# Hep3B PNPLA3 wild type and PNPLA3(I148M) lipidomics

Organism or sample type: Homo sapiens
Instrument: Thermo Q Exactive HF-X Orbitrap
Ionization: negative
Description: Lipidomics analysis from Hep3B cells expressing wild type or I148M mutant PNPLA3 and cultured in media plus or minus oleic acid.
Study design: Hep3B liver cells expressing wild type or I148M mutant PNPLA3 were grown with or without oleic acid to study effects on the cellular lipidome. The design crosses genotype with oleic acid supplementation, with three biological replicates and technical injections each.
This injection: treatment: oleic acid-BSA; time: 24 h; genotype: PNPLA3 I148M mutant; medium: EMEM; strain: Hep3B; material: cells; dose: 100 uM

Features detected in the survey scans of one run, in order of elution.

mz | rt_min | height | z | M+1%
624.5926 | 16.63 | 1.1e5 | - | -
1397.8871 | 16.63 | 1.1e5 | 1 | 94
1080.7228 | 16.63 | 7.9e4 | - | -
734.5936 | 16.63 | 6.4e4 | - | -
697.9608 | 16.64 | 1.2e5 | - | -
667.6044 | 16.64 | 9.4e4 | - | -
848.6168 | 16.64 | 9.3e4 | 1 | 63
687.3385 | 16.64 | 8.5e4 | - | -
796.6318 | 16.64 | 7.8e4 | - | -
766.7592 | 16.64 | 6.7e4 | - | -
754.5311 | 16.64 | 6.4e4 | - | -
302.8282 | 16.64 | 6.4e4 | - | -
244.9005 | 16.64 | 6.1e4 | - | -
718.6170 | 16.64 | 4.9e4 | - | -
498.1534 | 16.64 | 3.8e4 | - | -
214.3688 | 16.66 | 1.9e5 | - | -
1330.2111 | 16.66 | 1.7e5 | 1 | 84
204.9399 | 16.66 | 1.2e5 | - | -
280.9830 | 16.66 | 8.7e4 | - | -
710.6475 | 16.66 | 8.0e4 | - | -
760.2294 | 16.66 | 7.5e4 | - | -
693.9672 | 16.66 | 7.4e4 | - | -
828.5950 | 16.66 | 6.5e4 | - | -
326.1876 | 16.66 | 6.4e4 | - | -
229.1443 | 16.66 | 5.2e4 | - | -
728.5392 | 16.66 | 4.5e4 | - | -
1340.2410 | 16.67 | 2.4e5 | 1 | 80
778.6586 | 16.67 | 2.0e5 | 1 | 50
484.9999 | 16.67 | 1.4e5 | - | -
1086.7282 | 16.67 | 1.3e5 | - | -
446.9058 | 16.67 | 1.2e5 | - | -
972.7366 | 16.67 | 1.1e5 | - | -
654.6050 | 16.67 | 9.9e4 | - | -
859.6291 | 16.67 | 8.7e4 | - | -
876.6503 | 16.67 | 7.1e4 | - | -
722.5913 | 16.67 | 6.6e4 | - | -
486.9967 | 16.67 | 5.9e4 | - | -
766.5408 | 16.67 | 5.5e4 | - | -
786.5291 | 16.67 | 5.0e4 | - | -
206.9420 | 16.67 | 4.8e4 | - | -
674.4853 | 16.67 | 4.4e4 | - | -
786.6608 | 16.69 | 4.6e4 | - | -
1194.8085 | 16.69 | 4.0e4 | - | -
836.6173 | 16.71 | 2.9e5 | 1 | 47
848.6858 | 16.71 | 9.4e4 | - | -
1096.8572 | 16.73 | 1.0e5 | - | -
1001.8425 | 16.73 | 7.0e4 | 1 | 85
300.0965 | 16.74 | 1.4e5 | - | -
1059.8905 | 16.74 | 1.2e5 | 1 | 61
826.6784 | 16.74 | 1.0e5 | 1 | 60
940.6722 | 16.74 | 7.6e4 | 1 | 66
1125.8473 | 16.74 | 5.0e4 | 1 | 108
913.6637 | 16.76 | 2.7e5 | 1 | 56
758.6073 | 16.76 | 1.1e5 | 1 | 58
991.9027 | 16.76 | 9.9e4 | 1 | 87
732.5921 | 16.76 | 6.3e4 | 1 | 51
723.5946 | 16.76 | 4.9e4 | - | -
720.5895 | 16.76 | 4.3e4 | - | -
900.6493 | 16.77 | 8.4e4 | 1 | 60
1182.8093 | 16.79 | 1.4e5 | 1 | 64
981.6509 | 16.79 | 8.8e4 | - | -
1049.6384 | 16.79 | 4.8e4 | - | -
950.6920 | 16.81 | 2.0e5 | 1 | 66
640.5808 | 16.81 | 6.4e4 | - | -
836.6994 | 16.81 | 5.1e4 | - | -
212.9645 | 16.81 | 4.1e4 | - | -
520.9100 | 16.82 | 1.4e5 | - | -
620.5986 | 16.84 | 3.8e5 | 1 | 62
780.5821 | 16.84 | 2.2e5 | 1 | 40
785.6532 | 16.84 | 1.1e5 | - | -
708.6077 | 16.84 | 9.7e4 | - | -
982.6542 | 16.84 | 5.2e4 | - | -
242.9946 | 16.84 | 5.0e4 | - | -
582.8804 | 16.85 | 4.5e4 | - | -
752.6415 | 16.85 | 4.4e4 | - | -
809.6395 | 16.87 | 1.2e5 | 1 | 44
741.6524 | 16.87 | 8.9e4 | 1 | 36
868.6048 | 16.87 | 8.0e4 | 1 | 45
678.5486 | 16.87 | 4.5e4 | - | -
850.6335 | 16.87 | 4.4e4 | - | -
249.0345 | 16.87 | 4.1e4 | - | -
649.5138 | 16.88 | 7.2e4 | 1 | 54
1058.7513 | 16.88 | 3.8e4 | - | -
230.9859 | 16.90 | 4.3e4 | - | -
778.6396 | 16.91 | 7.3e4 | - | -
824.6194 | 16.91 | 6.5e4 | - | -
1024.5788 | 16.91 | 6.3e4 | - | -
1166.5715 | 16.91 | 4.1e4 | - | -
511.4734 | 16.91 | 4.0e4 | - | -
940.6219 | 16.91 | 3.8e4 | - | -
1194.8100 | 16.93 | 2.3e5 | 1 | 63
762.6006 | 16.93 | 2.2e5 | 1 | 52
962.6083 | 16.93 | 2.1e5 | 1 | 55
1083.7639 | 16.93 | 2.1e5 | 1 | 84
1030.5964 | 16.93 | 1.0e5 | 1 | 56
1098.5821 | 16.93 | 6.0e4 | 1 | 60
956.5915 | 16.93 | 5.6e4 | 1 | 79
1057.7480 | 16.93 | 5.4e4 | - | -
728.6419 | 16.93 | 4.5e4 | - | -
1092.5651 | 16.93 | 4.3e4 | - | -
748.6081 | 16.94 | 3.2e5 | 1 | 49
680.6199 | 16.94 | 2.8e5 | 1 | 47
774.6232 | 16.94 | 1.2e5 | 1 | 72
770.5738 | 16.94 | 7.2e4 | - | -
796.6303 | 16.94 | 5.3e4 | - | -
861.5944 | 16.94 | 4.5e4 | - | -
697.6130 | 16.94 | 4.1e4 | - | -
706.6362 | 16.96 | 1.4e5 | 1 | 52
811.5815 | 16.96 | 9.5e4 | - | -
454.4348 | 16.96 | 3.8e4 | - | -
696.6124 | 16.97 | 3.8e4 | - | -
1095.8532 | 16.99 | 1.3e5 | - | -
942.6194 | 16.99 | 5.7e4 | 1 | 56
348.9541 | 17.02 | 4.8e4 | - | -
385.9386 | 17.02 | 4.2e4 | - | -
1687.3874 | 17.02 | 4.0e4 | 1 | 77
810.6824 | 17.04 | 2.7e5 | 1 | 56
873.6769 | 17.04 | 1.6e5 | - | -
992.6634 | 17.04 | 1.2e5 | 1 | 56
848.6573 | 17.04 | 1.0e5 | 1 | 57
970.6659 | 17.04 | 6.6e4 | - | -
812.5851 | 17.04 | 5.0e4 | - | -
1411.9044 | 17.05 | 2.7e5 | 1 | 73
774.6014 | 17.05 | 2.6e5 | 1 | 42
766.6178 | 17.05 | 1.9e5 | 1 | 40
954.6970 | 17.05 | 1.1e5 | 1 | 29
214.3679 | 17.05 | 7.6e4 | - | -
844.6456 | 17.05 | 7.1e4 | - | -
789.5492 | 17.05 | 4.9e4 | - | -
875.6821 | 17.05 | 4.1e4 | - | -
842.5913 | 17.05 | 3.9e4 | - | -
738.5827 | 17.05 | 3.8e4 | - | -
747.6159 | 17.07 | 1.9e5 | - | -
698.6306 | 17.07 | 1.4e5 | - | -
241.9960 | 17.07 | 1.2e5 | - | -
510.4974 | 17.07 | 1.1e5 | - | -
771.6388 | 17.07 | 8.3e4 | 1 | 53
202.9392 | 17.07 | 6.5e4 | - | -
806.5973 | 17.08 | 3.7e5 | 1 | 52
847.6889 | 17.08 | 1.1e5 | - | -
778.6101 | 17.08 | 1.0e5 | 1 | 70
1479.8911 | 17.08 | 5.4e4 | - | -
936.5926 | 17.10 | 1.0e5 | 1 | 67
214.3717 | 17.10 | 8.1e4 | - | -
825.6872 | 17.10 | 5.8e4 | - | -
1021.6822 | 17.10 | 5.6e4 | 1 | 83
248.8893 | 17.10 | 3.9e4 | - | -
868.6051 | 17.11 | 2.7e5 | 1 | 60
953.6943 | 17.11 | 1.5e5 | - | -
1224.8190 | 17.11 | 6.8e4 | - | -
744.5947 | 17.11 | 5.8e4 | - | -
720.5900 | 17.11 | 5.5e4 | - | -
1004.5801 | 17.11 | 4.7e4 | - | -
1089.6695 | 17.11 | 4.0e4 | - | -
920.6760 | 17.13 | 6.7e4 | 1 | 76
838.6334 | 17.14 | 4.9e4 | - | -
846.6204 | 17.14 | 4.7e4 | - | -
762.6007 | 17.16 | 1.8e5 | - | -
770.6077 | 17.16 | 4.2e4 | - | -
1009.7484 | 17.17 | 2.4e5 | 1 | 61
696.6076 | 17.19 | 8.3e4 | 1 | 54
723.6260 | 17.19 | 8.0e4 | 1 | 49
804.6308 | 17.19 | 4.7e4 | - | -
690.6414 | 17.19 | 4.6e4 | 1 | 41
736.6467 | 17.19 | 4.1e4 | - | -
1017.8375 | 17.19 | 4.1e4 | 1 | 65
660.6301 | 17.19 | 4.0e4 | - | -
668.6206 | 17.20 | 2.4e5 | 1 | 49
736.6117 | 17.20 | 2.2e5 | 1 | 53
275.0764 | 17.20 | 5.3e4 | - | -
872.6387 | 17.21 | 3.1e5 | 1 | 55
248.9450 | 17.21 | 4.6e4 | - | -
918.6192 | 17.24 | 1.6e5 | 1 | 51
986.6080 | 17.24 | 4.2e4 | - | -
694.6338 | 17.26 | 1.9e5 | 1 | 40
1035.7637 | 17.26 | 8.8e4 | 1 | 86
940.7005 | 17.26 | 4.2e4 | - | -
876.6461 | 17.28 | 2.3e5 | 1 | 61
889.6744 | 17.28 | 2.1e5 | - | -
820.6454 | 17.28 | 1.3e5 | 1 | 60
982.6727 | 17.28 | 7.3e4 | - | -
685.5060 | 17.28 | 7.1e4 | 1 | 51
795.6354 | 17.28 | 5.6e4 | - | -
629.4432 | 17.28 | 5.4e4 | - | -
658.4778 | 17.28 | 5.2e4 | - | -
1125.8496 | 17.29 | 6.9e4 | 1 | 92
1028.8658 | 17.31 | 2.8e5 | 1 | 50
896.6760 | 17.31 | 1.6e5 | - | -
1001.8421 | 17.31 | 1.5e5 | 1 | 62
869.6080 | 17.31 | 6.6e4 | - | -
1199.6284 | 17.31 | 6.0e4 | - | -
847.6645 | 17.31 | 4.9e4 | - | -
991.9025 | 17.32 | 1.8e5 | 1 | 81
1059.8895 | 17.32 | 1.5e5 | 1 | 88
930.6880 | 17.32 | 4.9e4 | - | -
974.6744 | 17.32 | 4.9e4 | - | -
1675.3857 | 17.32 | 4.3e4 | - | -
936.5942 | 17.32 | 4.3e4 | - | -
983.6758 | 17.32 | 3.8e4 | - | -
995.6665 | 17.34 | 3.5e5 | 1 | 63
509.4939 | 17.34 | 2.6e5 | - | -
712.6463 | 17.34 | 1.8e5 | 1 | 41
1063.6544 | 17.34 | 1.8e5 | 1 | 59
780.6343 | 17.34 | 1.8e5 | 1 | 44
989.6503 | 17.34 | 1.2e5 | 1 | 60
890.6717 | 17.34 | 1.1e5 | 1 | 47
943.6527 | 17.34 | 7.2e4 | - | -
778.6381 | 17.34 | 7.1e4 | - | -
801.6764 | 17.34 | 6.3e4 | - | -
1125.6226 | 17.34 | 6.2e4 | 1 | 61
945.7281 | 17.34 | 5.5e4 | - | -
1008.8983 | 17.34 | 4.4e4 | - | -
1011.6409 | 17.34 | 4.3e4 | 1 | 85
859.2240 | 17.34 | 4.3e4 | - | -
923.6944 | 17.34 | 3.9e4 | - | -
1131.6416 | 17.35 | 1.1e5 | - | -
897.6800 | 17.35 | 1.0e5 | - | -
849.6626 | 17.35 | 1.0e5 | - | -
1276.8125 | 17.35 | 8.1e4 | 1 | 61
214.3709 | 17.35 | 7.9e4 | - | -
1057.6375 | 17.35 | 7.2e4 | 1 | 62
960.7448 | 17.35 | 3.9e4 | - | -
860.1599 | 17.35 | 3.8e4 | - | -
664.6254 | 17.37 | 3.1e5 | 1 | 44
732.6133 | 17.37 | 1.9e5 | 1 | 38
986.7582 | 17.37 | 5.9e4 | 1 | 56
795.5897 | 17.37 | 5.7e4 | - | -
917.6507 | 17.37 | 5.0e4 | - | -
985.6374 | 17.37 | 4.6e4 | - | -
1041.6590 | 17.37 | 4.6e4 | - | -
401.0826 | 17.37 | 3.9e4 | - | -
634.6145 | 17.38 | 2.0e5 | 1 | 37
794.5966 | 17.38 | 6.7e4 | - | -
922.6903 | 17.38 | 4.7e4 | - | -
973.6721 | 17.38 | 4.6e4 | - | -
670.5918 | 17.39 | 2.9e5 | 1 | 56
697.6105 | 17.39 | 2.1e5 | 1 | 50
800.6737 | 17.39 | 1.7e5 | - | -
827.6376 | 17.39 | 1.5e5 | 1 | 18
1132.6444 | 17.39 | 5.9e4 | - | -
876.6841 | 17.39 | 5.3e4 | - | -
778.6157 | 17.41 | 2.1e5 | 1 | 42
710.6282 | 17.41 | 1.9e5 | 1 | 55
668.6210 | 17.41 | 1.1e5 | 1 | 30
840.6517 | 17.41 | 1.0e5 | 1 | 54
1267.6158 | 17.41 | 4.3e4 | - | -
1193.6101 | 17.41 | 4.0e4 | - | -
1200.6310 | 17.42 | 4.0e4 | - | -
862.6545 | 17.44 | 5.0e4 | 1 | 59
249.0308 | 17.44 | 4.6e4 | - | -
1378.1087 | 17.46 | 1.4e5 | 1 | 103
1300.0924 | 17.46 | 4.2e4 | 1 | 78
1327.1102 | 17.46 | 4.1e4 | 1 | 75
662.6102 | 17.47 | 6.9e4 | - | -
1290.1534 | 17.47 | 5.7e4 | 1 | 98
694.6351 | 17.50 | 1.3e5 | 1 | 47
764.6050 | 17.50 | 5.4e4 | 1 | 57
870.7042 | 17.51 | 1.5e5 | - | -
938.6903 | 17.51 | 4.3e4 | - | -
1046.7731 | 17.57 | 6.0e4 | 1 | 68
706.6361 | 17.59 | 3.4e5 | 1 | 57
774.6229 | 17.59 | 3.0e5 | 1 | 51
723.6264 | 17.59 | 5.1e4 | - | -
696.6063 | 17.59 | 4.1e4 | - | -
852.6494 | 17.60 | 3.2e5 | 1 | 54
882.6220 | 17.60 | 4.6e4 | - | -
758.6082 | 17.62 | 1.5e5 | 1 | 50
784.6233 | 17.63 | 2.0e5 | 1 | 44
214.3688 | 17.63 | 5.5e4 | - | -
710.6226 | 17.65 | 3.7e5 | 1 | 59
737.6419 | 17.65 | 2.8e5 | 1 | 63
674.6457 | 17.65 | 1.5e5 | 1 | 52
834.6289 | 17.65 | 1.3e5 | 1 | 76
900.7189 | 17.65 | 4.8e4 | 1 | 51
748.6161 | 17.65 | 4.6e4 | - | -
704.6573 | 17.66 | 8.0e4 | 1 | 36
1085.7795 | 17.66 | 5.3e4 | 1 | 66
772.6450 | 17.66 | 4.6e4 | - | -
652.6253 | 17.68 | 2.8e5 | 1 | 46
720.6149 | 17.68 | 1.7e5 | 1 | 43
866.6652 | 17.68 | 1.4e5 | 1 | 58
249.0346 | 17.68 | 3.9e4 | - | -
1006.7852 | 17.70 | 5.4e4 | 1 | 54
682.6367 | 17.73 | 1.4e5 | 1 | 43
750.6243 | 17.73 | 1.2e5 | 1 | 60
864.6496 | 17.73 | 5.7e4 | 1 | 52
1011.7645 | 17.79 | 2.7e5 | 1 | 66
786.6379 | 17.79 | 6.7e4 | - | -
1105.7673 | 17.81 | 9.9e4 | 1 | 73
248.9451 | 17.81 | 4.9e4 | - | -
314.1123 | 17.82 | 5.8e4 | - | -
567.5362 | 17.82 | 4.5e4 | - | -
248.8903 | 17.82 | 4.3e4 | - | -
878.6654 | 17.82 | 3.9e4 | - | -
524.5130 | 17.84 | 9.8e4 | - | -
312.1721 | 17.84 | 8.4e4 | - | -
668.6129 | 17.85 | 8.9e4 | - | -
748.6322 | 17.85 | 8.2e4 | - | -
234.9292 | 17.85 | 8.1e4 | - | -
922.6508 | 17.85 | 7.5e4 | - | -
713.5377 | 17.85 | 5.2e4 | - | -
689.3295 | 17.85 | 4.5e4 | - | -
265.1479 | 17.85 | 4.0e4 | - | -
780.6730 | 17.87 | 1.2e5 | 1 | 51
214.3690 | 17.87 | 1.1e5 | - | -
1345.2747 | 17.87 | 6.7e4 | - | -
1393.9150 | 17.87 | 5.8e4 | 1 | 64
941.6962 | 17.87 | 4.3e4 | - | -
302.8296 | 17.87 | 4.1e4 | - | -
700.0044 | 17.87 | 4.1e4 | - | -
372.9018 | 17.87 | 3.8e4 | - | -
728.5580 | 17.87 | 3.8e4 | - | -
884.7207 | 17.88 | 3.7e5 | - | -
952.7082 | 17.88 | 1.0e5 | 1 | 54
1063.7963 | 17.88 | 4.5e4 | - | -
875.7135 | 17.90 | 5.7e4 | - | -
248.8862 | 17.90 | 4.1e4 | - | -
682.6367 | 17.93 | 4.7e4 | - | -
874.7116 | 17.94 | 1.5e5 | - | -
236.9300 | 17.94 | 1.3e5 | - | -
843.5929 | 17.97 | 1.1e5 | - | -
790.6543 | 17.97 | 6.4e4 | - | -
722.6660 | 17.97 | 6.1e4 | - | -
873.7080 | 17.99 | 2.5e5 | - | -
802.6335 | 18.02 | 3.4e5 | 1 | 51
719.5865 | 18.02 | 1.1e5 | - | -
762.6007 | 18.04 | 2.2e5 | 1 | 53
859.5894 | 18.04 | 1.8e5 | - | -
964.6238 | 18.04 | 1.7e5 | 1 | 54
1032.6128 | 18.04 | 7.7e4 | 1 | 56
812.5854 | 18.04 | 4.1e4 | - | -
720.6517 | 18.05 | 2.1e5 | 1 | 51
788.6393 | 18.05 | 1.7e5 | 1 | 57
737.5807 | 18.05 | 9.8e4 | - | -
742.6317 | 18.05 | 6.3e4 | 1 | 58
1100.5986 | 18.05 | 4.1e4 | 1 | 67
942.6366 | 18.05 | 3.8e4 | - | -
735.5819 | 18.07 | 2.2e5 | - | -
708.6520 | 18.08 | 1.3e5 | - | -
776.6391 | 18.08 | 1.1e5 | - | -
1107.8891 | 18.08 | 5.4e4 | 1 | 55
734.6682 | 18.08 | 4.9e4 | - | -
1039.9027 | 18.08 | 4.3e4 | 1 | 93
988.7743 | 18.08 | 4.2e4 | - | -
1343.9023 | 18.10 | 9.8e4 | 1 | 79
523.5096 | 18.12 | 1.9e5 | - | -
696.6519 | 18.15 | 2.4e5 | 1 | 55
764.6395 | 18.15 | 1.9e5 | 1 | 40
666.6412 | 18.15 | 9.7e4 | 1 | 41
734.6297 | 18.15 | 4.8e4 | - | -
878.6645 | 18.16 | 5.7e4 | 1 | 61
1369.9170 | 18.19 | 3.7e5 | 1 | 86
1419.9309 | 18.21 | 1.3e5 | 1 | 81
816.6493 | 18.21 | 4.4e4 | - | -
1391.8991 | 18.22 | 5.1e4 | 1 | 83
1018.8406 | 18.27 | 3.9e4 | 1 | 59
1417.9148 | 18.29 | 1.3e5 | 1 | 87
1485.9032 | 18.29 | 5.0e4 | 1 | 94
662.6468 | 18.29 | 3.9e4 | - | -
1446.9515 | 18.30 | 2.1e5 | - | -
697.4637 | 18.30 | 5.5e4 | 2 | 88
698.6233 | 18.30 | 5.4e4 | - | -
692.6569 | 18.30 | 4.4e4 | 1 | 65
699.6235 | 18.30 | 4.3e4 | 1 | 68
748.6172 | 18.31 | 4.6e4 | - | -
1445.9464 | 18.34 | 2.1e5 | - | -
696.6517 | 18.34 | 1.7e5 | 1 | 44
764.6400 | 18.34 | 7.5e4 | - | -
955.7099 | 18.37 | 4.1e4 | - | -
706.6725 | 18.39 | 1.1e5 | 1 | 55
942.7182 | 18.39 | 9.3e4 | 1 | 70
1471.9632 | 18.40 | 1.8e5 | 1 | 78
1443.9296 | 18.40 | 1.6e5 | 1 | 92
1065.8107 | 18.40 | 1.1e5 | 1 | 57
710.4718 | 18.40 | 7.5e4 | 2 | 83
1511.9171 | 18.42 | 5.5e4 | 1 | 90
249.0351 | 18.43 | 5.1e4 | - | -
1039.7953 | 18.45 | 2.2e5 | 1 | 76
842.6651 | 18.45 | 1.3e5 | 1 | 56
1383.9319 | 18.45 | 7.7e4 | 1 | 105
741.5691 | 18.45 | 3.8e4 | - | -
748.6823 | 18.46 | 6.0e4 | - | -
504.9365 | 18.46 | 4.9e4 | - | -
887.7227 | 18.48 | 2.8e5 | 1 | 56
537.5253 | 18.48 | 2.3e5 | 1 | 47
820.7412 | 18.48 | 7.1e4 | 1 | 62
249.0321 | 18.48 | 6.0e4 | - | -
248.8852 | 18.48 | 5.3e4 | - | -
210.8836 | 18.48 | 4.7e4 | - | -
1469.9454 | 18.49 | 9.7e4 | 1 | 89
721.5867 | 18.49 | 4.3e4 | - | -
214.3667 | 18.49 | 3.9e4 | - | -
248.9482 | 18.51 | 5.5e4 | - | -
874.6906 | 18.52 | 6.3e4 | 1 | 58
723.4790 | 18.52 | 6.0e4 | 2 | 67
846.7554 | 18.52 | 5.9e4 | 1 | 43
521.9132 | 18.52 | 4.1e4 | - | -
1409.9495 | 18.54 | 1.2e5 | 1 | 97
848.6749 | 18.55 | 7.2e4 | - | -
748.6469 | 18.57 | 1.3e5 | 1 | 61
